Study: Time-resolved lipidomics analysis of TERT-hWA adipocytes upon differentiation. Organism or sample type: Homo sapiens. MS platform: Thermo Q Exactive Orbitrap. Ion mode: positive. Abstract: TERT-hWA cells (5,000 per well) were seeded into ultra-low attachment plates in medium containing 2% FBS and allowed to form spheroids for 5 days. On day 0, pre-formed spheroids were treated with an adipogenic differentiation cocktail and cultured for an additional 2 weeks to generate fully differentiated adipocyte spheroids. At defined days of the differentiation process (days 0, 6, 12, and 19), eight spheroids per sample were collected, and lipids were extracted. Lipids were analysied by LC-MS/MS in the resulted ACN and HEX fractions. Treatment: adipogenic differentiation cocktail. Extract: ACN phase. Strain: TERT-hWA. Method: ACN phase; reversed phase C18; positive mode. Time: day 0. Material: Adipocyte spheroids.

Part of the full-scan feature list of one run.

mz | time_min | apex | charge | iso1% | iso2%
289.1776 | 28.06 | 5.6e4 | - | - | -
350.2176 | 28.06 | 5.4e4 | - | - | -
300.2021 | 28.10 | 1.5e5 | - | - | -
456.8473 | 28.10 | 7.1e4 | - | - | -
297.2791 | 28.10 | 7.1e4 | - | - | -
765.5783 | 28.15 | 1.4e5 | - | - | -
344.1048 | 28.15 | 1.3e5 | - | - | -
309.2275 | 28.15 | 1.3e5 | - | - | -
402.8248 | 28.15 | 9.0e4 | - | - | -
307.1519 | 28.15 | 5.5e4 | - | - | -
400.2335 | 28.19 | 1.0e5 | - | - | -
303.2897 | 28.19 | 9.9e4 | - | - | -
288.2172 | 28.19 | 6.8e4 | - | - | -
297.2055 | 28.19 | 5.5e4 | - | - | -
460.3062 | 28.19 | 5.3e4 | - | - | -
330.1912 | 28.19 | 5.2e4 | - | - | -
300.2537 | 28.19 | 5.1e4 | - | - | -
422.2903 | 28.23 | 1.2e5 | - | - | -
750.5593 | 28.23 | 1.1e5 | - | - | -
332.8971 | 28.23 | 7.5e4 | - | - | -
291.8717 | 28.23 | 6.6e4 | - | - | -
322.2956 | 28.23 | 5.8e4 | - | - | -
260.1496 | 28.28 | 1.1e5 | - | - | -
479.3935 | 28.28 | 1.1e5 | - | - | -
407.2795 | 28.28 | 7.3e4 | - | - | -
670.8384 | 28.28 | 5.9e4 | - | - | -
408.3325 | 28.28 | 5.4e4 | - | - | -
255.1958 | 28.32 | 1.2e5 | - | - | -
359.8591 | 28.32 | 7.2e4 | - | - | -
283.1902 | 28.37 | 9.3e4 | - | - | -
751.5625 | 28.37 | 5.9e4 | - | - | -
302.1595 | 28.37 | 5.7e4 | - | - | -
352.2481 | 28.41 | 1.4e5 | - | - | -
258.1704 | 28.41 | 7.8e4 | - | - | -
298.2459 | 28.41 | 7.5e4 | - | - | -
463.1313 | 28.41 | 6.3e4 | - | - | -
278.1601 | 28.41 | 5.8e4 | - | - | -
284.2222 | 28.41 | 5.7e4 | - | - | -
305.1721 | 28.41 | 5.1e4 | - | - | -
299.2583 | 28.45 | 9.2e4 | - | - | -
379.2530 | 28.45 | 8.5e4 | - | - | -
286.2016 | 28.45 | 7.9e4 | - | - | -
252.0506 | 28.45 | 6.9e4 | - | - | -
276.2619 | 28.45 | 6.7e4 | - | - | -
498.4006 | 28.45 | 6.3e4 | - | - | -
344.0351 | 28.45 | 6.2e4 | - | - | -
432.2813 | 28.45 | 4.7e4 | - | - | -
455.3140 | 28.50 | 5.6e4 | - | - | -
520.4373 | 28.50 | 4.9e4 | - | - | -
344.2068 | 28.50 | 4.4e4 | - | - | -
456.2303 | 28.54 | 6.8e4 | - | - | -
320.2435 | 28.59 | 8.2e4 | - | - | -
388.8593 | 28.59 | 7.6e4 | - | - | -
330.1914 | 28.59 | 5.3e4 | - | - | -
381.3411 | 28.63 | 6.3e4 | - | - | -
263.1639 | 28.63 | 5.1e4 | - | - | -
615.4880 | 28.67 | 9.4e4 | - | - | -
257.0998 | 28.67 | 8.6e4 | - | - | -
301.1635 | 28.67 | 6.2e4 | - | - | -
659.5137 | 28.67 | 5.0e4 | - | - | -
546.3436 | 28.72 | 1.5e5 | - | - | -
348.2020 | 28.72 | 8.2e4 | - | - | -
330.2640 | 28.72 | 6.4e4 | - | - | -
279.1942 | 28.72 | 6.1e4 | - | - | -
560.4235 | 28.72 | 5.5e4 | - | - | -
336.2020 | 28.76 | 1.2e5 | - | - | -
303.9851 | 28.76 | 7.2e4 | - | - | -
353.2303 | 28.76 | 6.2e4 | - | - | -
280.1755 | 28.76 | 5.8e4 | - | - | -
307.3042 | 28.76 | 4.6e4 | - | - | -
277.1417 | 28.81 | 1.2e5 | - | - | -
270.2794 | 28.81 | 1.1e5 | - | - | -
295.2269 | 28.81 | 1.1e5 | - | - | -
524.8346 | 28.81 | 6.5e4 | - | - | -
358.2222 | 28.81 | 5.5e4 | - | - | -
374.0635 | 28.81 | 5.4e4 | - | - | -
329.1952 | 28.81 | 5.3e4 | - | - | -
310.2003 | 28.81 | 5.3e4 | - | - | -
410.9400 | 28.81 | 4.9e4 | - | - | -
365.3459 | 28.81 | 4.4e4 | - | - | -
462.1470 | 28.85 | 9.6e4 | - | - | -
427.8471 | 28.85 | 7.7e4 | - | - | -
357.9192 | 28.85 | 7.7e4 | - | - | -
538.1459 | 28.85 | 7.4e4 | - | - | -
353.1939 | 28.85 | 6.2e4 | - | - | -
269.0745 | 28.85 | 5.9e4 | - | - | -
392.2288 | 28.89 | 8.1e4 | - | - | -
334.8371 | 28.89 | 5.2e4 | - | - | -
594.6022 | 28.89 | 4.4e4 | - | - | -
309.2839 | 28.94 | 6.8e4 | - | - | -
286.1651 | 28.94 | 6.1e4 | - | - | -
281.0998 | 28.94 | 4.9e4 | - | - | -
302.1965 | 28.98 | 1.1e5 | - | - | -
252.1889 | 28.98 | 1.1e5 | - | - | -
274.1886 | 28.98 | 8.1e4 | - | - | -
267.2319 | 28.98 | 6.9e4 | - | - | -
286.2743 | 28.98 | 5.5e4 | - | - | -
362.2166 | 29.03 | 1.3e5 | - | - | -
366.2642 | 29.03 | 1.3e5 | - | - | -
432.2812 | 29.03 | 5.1e4 | - | - | -
284.2222 | 29.03 | 5.1e4 | - | - | -
304.1757 | 29.07 | 1.4e5 | - | - | -
276.1446 | 29.07 | 7.2e4 | - | - | -
555.1770 | 29.07 | 5.9e4 | - | - | -
311.2947 | 29.07 | 5.5e4 | - | - | -
335.2214 | 29.11 | 1.3e5 | - | - | -
493.4447 | 29.11 | 5.6e4 | - | - | -
399.2002 | 29.16 | 8.6e4 | - | - | -
300.2169 | 29.16 | 7.4e4 | - | - | -
477.3334 | 29.16 | 5.9e4 | - | - | -
367.2104 | 29.16 | 5.7e4 | - | - | -
638.6565 | 29.16 | 4.8e4 | - | - | -
257.1902 | 29.20 | 1.5e5 | - | - | -
276.2174 | 29.20 | 6.7e4 | - | - | -
372.0663 | 29.20 | 6.2e4 | - | - | -
261.2428 | 29.25 | 1.3e5 | - | - | -
287.9618 | 29.25 | 1.1e5 | - | - | -
290.9525 | 29.25 | 6.8e4 | - | - | -
626.8448 | 29.25 | 5.3e4 | - | - | -
688.2001 | 29.25 | 4.9e4 | - | - | -
333.3001 | 29.29 | 1.2e5 | - | - | -
310.2005 | 29.29 | 7.8e4 | - | - | -
646.4599 | 29.29 | 7.1e4 | - | - | -
402.3581 | 29.29 | 6.6e4 | - | - | -
268.1991 | 29.29 | 5.5e4 | - | - | -
292.1757 | 29.29 | 5.3e4 | - | - | -
332.8400 | 29.29 | 4.6e4 | - | - | -
306.1913 | 29.33 | 9.0e4 | - | - | -
326.2543 | 29.33 | 6.4e4 | - | - | -
281.2109 | 29.33 | 6.0e4 | - | - | -
371.1013 | 29.33 | 5.9e4 | - | - | -
688.5210 | 29.33 | 5.4e4 | - | - | -
265.1421 | 29.38 | 1.0e5 | - | - | -
291.1568 | 29.38 | 5.8e4 | - | - | -
365.3458 | 29.38 | 5.3e4 | - | - | -
297.2056 | 29.38 | 5.2e4 | - | - | -
280.1756 | 29.38 | 5.0e4 | - | - | -
278.1602 | 29.38 | 5.0e4 | - | - | -
363.3108 | 29.38 | 4.7e4 | - | - | -
464.2934 | 29.42 | 8.5e4 | - | - | -
425.9069 | 29.42 | 7.0e4 | - | - | -
322.2955 | 29.42 | 5.9e4 | - | - | -
585.4768 | 29.42 | 5.5e4 | - | - | -
774.2738 | 29.47 | 5.6e4 | - | - | -
324.2749 | 29.51 | 1.3e5 | - | - | -
465.3776 | 29.51 | 8.3e4 | - | - | -
468.8723 | 29.51 | 6.8e4 | - | - | -
362.2274 | 29.51 | 5.7e4 | - | - | -
476.4191 | 29.51 | 5.5e4 | - | - | -
400.2491 | 29.51 | 5.2e4 | - | - | -
351.3303 | 29.55 | 1.0e5 | - | - | -
306.2426 | 29.55 | 6.6e4 | - | - | -
257.2114 | 29.55 | 6.3e4 | - | - | -
325.2925 | 29.55 | 4.7e4 | - | - | -
305.2524 | 29.60 | 1.2e5 | - | - | -
309.1677 | 29.60 | 9.4e4 | - | - | -
536.8034 | 29.60 | 6.5e4 | - | - | -
672.5261 | 29.60 | 6.4e4 | - | - | -
538.1642 | 29.64 | 7.8e4 | - | - | -
283.1755 | 29.64 | 7.5e4 | - | - | -
399.2498 | 29.64 | 7.5e4 | - | - | -
284.3314 | 29.64 | 6.8e4 | - | - | -
659.5143 | 29.64 | 5.7e4 | - | - | -
301.9006 | 29.68 | 1.1e5 | - | - | -
372.2168 | 29.68 | 5.5e4 | - | - | -
304.2123 | 29.73 | 5.8e4 | - | - | -
480.1585 | 29.77 | 7.7e4 | - | - | -
286.1652 | 29.77 | 6.9e4 | - | - | -
560.4233 | 29.77 | 5.0e4 | - | - | -
326.2689 | 29.82 | 1.1e5 | - | - | -
493.8942 | 29.82 | 5.8e4 | - | - | -
268.2122 | 29.86 | 1.2e5 | - | - | -
297.1688 | 29.86 | 9.3e4 | - | - | -
327.3819 | 29.86 | 6.6e4 | - | - | -
273.1390 | 29.90 | 6.6e4 | - | - | -
300.1137 | 29.90 | 4.8e4 | - | - | -
280.1755 | 29.90 | 4.8e4 | - | - | -
283.1155 | 29.95 | 1.2e5 | - | - | -
774.2740 | 29.95 | 6.8e4 | - | - | -
289.1775 | 29.95 | 6.1e4 | - | - | -
269.0745 | 29.99 | 6.5e4 | - | - | -
279.1941 | 29.99 | 6.1e4 | - | - | -
284.3314 | 29.99 | 6.1e4 | - | - | -
374.0633 | 29.99 | 5.4e4 | - | - | -
371.8850 | 29.99 | 4.5e4 | - | - | -
274.8816 | 30.04 | 1.2e5 | - | - | -
305.2454 | 30.04 | 6.8e4 | - | - | -
328.2484 | 30.04 | 5.9e4 | - | - | -
258.2067 | 30.04 | 5.4e4 | - | - | -
304.2122 | 30.08 | 5.9e4 | - | - | -
439.8724 | 30.08 | 4.8e4 | - | - | -
276.8787 | 30.12 | 9.7e4 | - | - | -
353.1574 | 30.12 | 8.9e4 | - | - | -
326.2543 | 30.12 | 6.2e4 | - | - | -
300.2537 | 30.12 | 6.2e4 | - | - | -
293.1962 | 30.17 | 1.0e5 | - | - | -
276.2618 | 30.17 | 5.0e4 | - | - | -
267.2686 | 30.21 | 6.1e4 | - | - | -
330.1913 | 30.21 | 5.0e4 | - | - | -
274.1651 | 30.26 | 1.5e5 | - | - | -
